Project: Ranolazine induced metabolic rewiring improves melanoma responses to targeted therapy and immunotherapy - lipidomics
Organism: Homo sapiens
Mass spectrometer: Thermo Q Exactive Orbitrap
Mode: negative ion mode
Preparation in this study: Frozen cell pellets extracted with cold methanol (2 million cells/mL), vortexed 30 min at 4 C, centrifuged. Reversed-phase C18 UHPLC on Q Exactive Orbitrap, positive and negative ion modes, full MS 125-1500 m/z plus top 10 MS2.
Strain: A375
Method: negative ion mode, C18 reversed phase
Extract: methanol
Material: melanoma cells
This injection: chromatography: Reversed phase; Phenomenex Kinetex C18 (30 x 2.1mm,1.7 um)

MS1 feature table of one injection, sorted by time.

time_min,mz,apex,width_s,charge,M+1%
4.69,318.164,3.0e4,24,-,-
4.69,343.249,2.9e4,12,-,-
4.69,242.111,2.6e4,9,-,-
4.69,246.107,2.4e4,5,-,-
4.69,421.187,2.3e4,3,-,-
4.69,397.150,1.9e4,4,-,-
4.70,359.136,4.0e4,60,-,-
4.70,247.119,3.7e4,58,-,-
4.70,316.149,2.3e4,4,-,-
4.71,317.125,7.8e4,57,-,-
4.71,259.083,6.1e4,63,-,-
4.71,360.240,5.6e4,6,-,-
4.71,377.086,5.4e4,4,-,-
4.71,229.072,4.8e4,62,-,-
4.71,189.040,4.3e4,26,-,-
4.71,319.140,3.4e4,31,-,-
4.71,347.136,3.3e4,7,-,-
4.71,257.067,2.6e4,6,-,-
4.71,345.120,2.4e4,7,-,-
4.71,189.076,2.4e4,8,-,-
4.71,401.146,2.1e4,3,-,-
4.71,343.104,2.0e4,3,-,-
4.71,259.119,1.6e5,127,1,15
4.71,225.927,1.4e5,21,-,-
4.71,404.105,6.9e4,4,-,-
4.71,303.109,5.5e4,37,-,-
4.71,301.093,3.7e4,30,-,-
4.71,198.907,3.0e4,4,-,-
4.71,289.094,3.0e4,6,-,-
4.71,203.092,2.8e4,10,-,-
4.71,203.056,2.5e4,9,-,-
4.71,129.018,2.5e4,7,-,-
4.72,245.895,8.9e4,4,-,-
4.72,231.944,5.7e4,4,-,-
4.72,275.114,5.0e4,30,-,-
4.72,245.067,3.9e4,11,-,-
4.72,218.876,2.6e4,2,-,-
4.72,189.861,2.5e4,2,-,-
4.72,333.120,2.1e4,4,-,-
4.72,204.924,2.0e4,2,-,-
4.72,175.061,1.9e4,7,-,-
4.72,313.093,1.9e4,4,-,-
4.73,341.109,1.6e5,4,1,15
4.73,235.974,1.3e5,5,-,-
4.73,134.894,9.5e4,4,-,-
4.73,213.077,8.7e4,94,-,-
4.73,261.098,4.7e4,10,-,-
4.73,136.891,3.7e4,2,-,-
4.73,273.171,3.2e4,15,-,-
4.73,211.946,2.9e4,2,-,-
4.73,277.130,2.5e4,9,-,-
4.73,258.024,2.2e4,3,-,-
4.73,255.246,1.7e4,4,-,-
4.73,236.971,1.0e5,4,-,-
4.73,219.977,6.2e4,3,-,-
4.73,202.987,6.0e4,3,-,-
4.73,192.958,3.7e4,3,-,-
4.73,401.130,2.4e4,3,-,-
4.73,154.947,1.9e4,2,-,-
4.74,299.007,4.3e4,2,-,-
4.74,247.083,3.9e4,10,-,-
4.74,172.957,2.3e4,2,-,-
4.74,220.996,1.8e4,2,-,-
4.75,243.953,9.5e4,7,-,-
4.75,143.990,9.3e4,2,-,-
4.75,181.937,4.2e4,2,-,-
4.75,127.000,4.0e4,2,-,-
4.75,337.237,2.7e4,4,-,-
4.75,291.008,2.6e4,2,-,-
4.75,185.911,2.4e4,10,-,-
4.75,144.027,1.8e4,4,-,-
4.75,165.027,1.7e4,4,-,-
4.75,223.020,8.7e4,2,-,-
4.75,305.024,7.8e4,6,-,-
4.75,141.052,7.2e4,2,-,-
4.75,200.945,4.9e4,4,-,-
4.75,387.027,4.6e4,7,-,-
4.75,288.898,2.6e4,3,-,-
4.75,185.045,2.1e4,11,-,-
4.75,171.027,1.8e4,5,-,-
4.75,141.021,1.2e4,2,-,-
4.75,178.087,1.1e4,7,-,-
4.76,168.002,9.3e4,7,-,-
4.76,239.165,1.3e4,3,-,-
4.76,230.140,9.8e4,2,-,-
4.76,148.076,2.3e4,7,-,-
4.76,161.081,2.0e4,10,-,-
4.76,189.113,1.4e4,3,-,-
4.77,285.923,1.8e4,4,-,-
4.77,260.874,1.2e4,2,-,-
4.78,196.901,1.7e4,3,-,-
4.78,189.030,1.1e4,3,-,-
4.78,744.556,2.8e4,6,-,-
4.78,282.949,2.8e4,5,-,-
4.78,198.897,2.8e4,3,-,-
4.78,276.875,2.6e4,3,-,-
4.78,174.001,1.7e4,7,-,-
4.79,818.593,3.7e4,4,1,57
4.79,742.540,2.3e4,6,1,61
4.79,816.577,1.8e4,4,-,-
